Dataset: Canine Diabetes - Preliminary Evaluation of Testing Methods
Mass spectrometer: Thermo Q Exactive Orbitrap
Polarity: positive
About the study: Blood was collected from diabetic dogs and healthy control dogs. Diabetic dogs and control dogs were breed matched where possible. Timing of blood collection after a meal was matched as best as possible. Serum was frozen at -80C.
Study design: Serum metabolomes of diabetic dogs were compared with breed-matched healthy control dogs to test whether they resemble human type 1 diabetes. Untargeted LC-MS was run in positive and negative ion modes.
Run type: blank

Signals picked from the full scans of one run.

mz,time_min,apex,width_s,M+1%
91.008,13.78,2.7e5,1,-
251.070,13.78,2.0e5,2,21
347.124,13.78,1.5e5,2,23
194.004,13.78,7.5e4,6,-
84.058,13.78,7.5e4,3,-
92.006,13.78,8.2e4,2,-
267.195,13.78,6.8e4,3,-
94.045,13.80,4.4e5,7,-
92.503,13.80,2.3e5,3,-
282.909,13.80,1.3e5,96,-
117.028,13.81,7.0e4,1,-
91.005,13.82,1.4e5,4,-
92.006,13.82,8.4e4,2,-
102.009,13.82,7.1e4,20,-
84.058,13.82,8.0e4,4,-
111.142,13.82,7.1e4,4,-
110.897,13.83,8.8e4,1,-
271.226,13.83,7.9e4,3,-
219.174,13.83,7.3e4,3,-
91.008,13.84,3.3e5,4,-
92.503,13.84,2.5e5,3,-
70.012,13.84,1.2e5,10,-
92.006,13.84,9.9e4,3,-
82.022,13.85,1.0e5,6,-
224.989,13.85,7.6e4,97,-
365.300,13.86,7.2e4,4,-
445.255,13.88,3.4e5,3,34
92.503,13.88,2.3e5,2,-
92.006,13.88,1.2e5,3,-
149.023,13.88,9.1e4,3,-
88.509,13.88,9.1e4,3,-
423.273,13.88,7.5e4,2,-
190.071,13.88,6.5e4,3,-
405.262,13.88,2.2e5,2,27
371.100,13.89,1.5e5,2,36
389.111,13.89,4.1e5,2,34
411.093,13.89,3.6e5,3,33
406.138,13.89,1.1e5,2,34
297.082,13.89,9.1e4,3,-
223.063,13.89,7.4e4,2,-
181.996,13.89,8.2e4,20,-
84.058,13.90,8.1e4,4,-
82.022,13.90,1.1e5,3,-
112.050,13.90,9.9e4,9,-
92.503,13.90,2.6e5,5,-
78.999,13.90,1.1e5,37,-
130.035,13.91,7.6e4,12,-
91.027,13.92,1.1e5,4,-
88.509,13.93,9.5e4,9,-
272.258,13.93,9.4e4,2,-
91.008,13.94,3.2e5,4,-
82.022,13.94,1.1e5,5,-
305.268,13.94,1.1e5,3,-
322.294,13.94,1.5e5,3,22
327.250,13.95,1.0e5,3,-
92.006,13.96,1.1e5,3,-
153.993,13.96,1.1e5,124,-
225.221,13.96,1.0e5,8,-
255.231,13.96,9.6e4,3,-
94.045,13.96,3.4e5,3,-
70.991,13.96,1.7e5,12,-
237.185,13.96,7.2e4,3,-
454.373,13.97,7.8e4,2,-
91.008,13.97,3.0e5,1,-
93.503,13.98,7.8e4,7,-
704.577,13.98,1.4e5,95,-
92.006,13.98,1.1e5,1,-
729.589,13.98,8.1e4,35,-
91.008,13.99,3.2e5,5,-
703.213,13.99,7.1e4,18,-
316.320,14.00,1.5e5,3,21
99.014,14.00,1.4e5,1,-
325.142,14.00,1.2e5,2,-
92.503,14.00,2.8e5,18,-
91.027,14.00,9.2e4,3,-
702.213,14.01,1.0e5,18,-
101.012,14.01,7.2e4,3,-
110.989,14.02,2.9e5,18,-
82.022,14.02,7.4e4,3,-
84.064,14.03,4.5e5,1,-
92.006,14.03,9.6e4,4,-
343.285,14.04,2.1e5,102,-
410.347,14.04,1.7e5,3,32
415.302,14.04,6.6e4,2,-
703.573,14.04,2.9e5,106,-
91.027,14.05,1.0e5,2,-
84.058,14.05,8.6e4,9,-
197.153,14.06,6.7e4,4,-
111.053,14.06,1.9e5,3,-
111.142,14.07,9.1e4,2,-
110.897,14.08,7.6e4,2,-
70.991,14.08,1.6e5,2,-
112.050,14.08,1.1e5,7,-
110.900,14.08,6.6e4,3,-
99.014,14.09,1.4e5,18,-
92.006,14.09,9.4e4,3,-
82.022,14.10,9.3e4,1,-
91.027,14.10,8.6e4,3,-
261.242,14.11,1.0e5,3,-
283.224,14.11,1.3e5,3,-
